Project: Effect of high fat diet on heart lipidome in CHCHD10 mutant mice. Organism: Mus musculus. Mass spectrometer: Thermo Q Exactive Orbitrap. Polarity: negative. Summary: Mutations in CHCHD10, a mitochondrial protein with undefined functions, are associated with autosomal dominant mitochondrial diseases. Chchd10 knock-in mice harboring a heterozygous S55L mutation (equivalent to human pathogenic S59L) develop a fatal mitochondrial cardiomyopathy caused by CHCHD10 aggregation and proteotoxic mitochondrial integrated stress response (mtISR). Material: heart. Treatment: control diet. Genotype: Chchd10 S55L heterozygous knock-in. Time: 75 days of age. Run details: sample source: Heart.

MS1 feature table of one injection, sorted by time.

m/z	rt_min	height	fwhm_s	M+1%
1522.1220	20.06	6.3e5	8	84
1558.1795	20.06	2.5e5	10	101
1216.7828	20.06	1.6e5	8	86
803.5201	20.06	1.5e5	15	54
934.6557	20.06	1.5e5	9	77
715.5783	20.06	1.2e5	10	37
1544.1022	20.06	9.5e4	7	117
767.6059	20.06	9.3e4	7	74
789.5472	20.06	9.0e4	14	-
896.5031	20.06	8.8e4	14	-
850.5576	20.06	7.7e4	7	-
242.1759	20.06	7.3e4	21	-
1531.1436	20.06	6.2e4	12	-
1472.1069	20.06	5.2e4	10	-
1538.1121	20.07	1.5e5	13	-
824.6199	20.07	8.8e4	10	-
1529.2026	20.07	8.4e4	7	-
585.5300	20.07	7.9e4	9	-
1475.1243	20.07	7.3e4	7	-
1503.1864	20.07	5.3e4	13	-
1512.0997	20.09	5.8e5	9	84
880.5301	20.09	4.5e5	14	53
931.6389	20.09	2.4e5	10	56
1464.1023	20.09	2.3e5	8	95
1516.1312	20.09	2.3e5	12	-
842.5336	20.09	2.2e5	14	54
1164.7472	20.09	1.4e5	9	-
831.5411	20.09	1.1e5	13	-
892.4859	20.09	9.6e4	10	72
625.5161	20.09	5.9e4	13	-
1532.1621	20.11	4.3e5	13	91
874.5129	20.11	3.1e5	10	42
744.0193	20.11	1.5e5	9	51
1488.0980	20.11	1.2e5	12	89
936.5834	20.11	8.7e4	10	-
922.4391	20.11	8.0e4	5	-
949.5310	20.11	7.2e4	10	-
821.5884	20.13	6.3e5	13	-
1540.1309	20.13	4.1e5	9	95
1498.1199	20.13	2.5e5	9	94
802.5150	20.13	2.4e5	14	-
931.4919	20.13	1.9e5	10	59
1178.7824	20.13	1.6e5	8	66
745.0959	20.13	1.6e5	10	36
897.5171	20.13	9.1e4	15	-
889.4816	20.13	8.6e4	13	-
948.5188	20.13	7.3e4	12	-
1566.1504	20.13	6.9e4	7	105
844.4813	20.13	6.5e4	10	-
1504.1911	20.13	5.2e4	9	-
828.5185	20.15	3.3e5	13	-
976.6965	20.15	2.2e5	8	48
1517.1312	20.15	2.0e5	10	44
815.5563	20.15	1.7e5	10	-
1562.1124	20.15	1.1e5	7	-
1520.1065	20.15	9.9e4	7	-
892.6420	20.15	9.4e4	9	-
1584.1904	20.15	8.3e4	14	106
942.5031	20.15	8.1e4	12	-
1166.9916	20.15	7.2e4	98	-
1183.7181	20.15	6.7e4	22	-
829.5341	20.17	6.6e5	14	46
714.5460	20.17	4.9e5	10	47
868.6452	20.17	2.2e5	10	-
820.5487	20.17	2.2e5	10	37
760.5675	20.17	1.5e5	9	45
1539.1180	20.17	1.3e5	12	-
688.5289	20.17	9.3e4	13	-
885.5505	20.17	7.6e4	21	-
870.4987	20.17	7.3e4	6	-
741.5946	20.17	6.9e4	7	-
281.2483	20.17	6.2e4	10	-
289.0567	20.17	5.9e4	30	-
1546.1836	20.19	1.7e5	8	94
788.5482	20.19	1.4e5	28	-
820.6134	20.21	3.2e5	7	-
952.6285	20.21	2.2e5	9	82
1152.7635	20.21	1.7e5	10	60
1586.9521	20.23	4.4e5	9	80
698.5503	20.23	2.5e5	8	48
1369.8585	20.23	1.9e5	12	72
901.6333	20.23	1.1e5	7	-
847.5655	20.23	1.0e5	7	-
807.5966	20.23	1.0e5	5	-
1500.1878	20.23	9.2e4	6	89
914.6114	20.25	6.5e5	10	49
863.6140	20.25	4.3e5	10	49
857.6757	20.25	3.5e5	12	48
849.6716	20.25	3.3e5	10	45
836.5937	20.25	2.2e5	10	58
838.6350	20.25	1.2e5	10	50
982.6007	20.25	8.3e4	9	-
1065.9949	20.25	6.7e4	47	-
754.6190	20.25	6.5e4	7	-
787.6065	20.25	5.3e4	8	-
816.6140	20.27	3.7e5	14	-
635.8824	20.27	1.1e5	16	-
1517.2088	20.27	1.0e5	5	-
1002.7115	20.27	8.5e4	9	60
931.5992	20.27	8.3e4	9	-
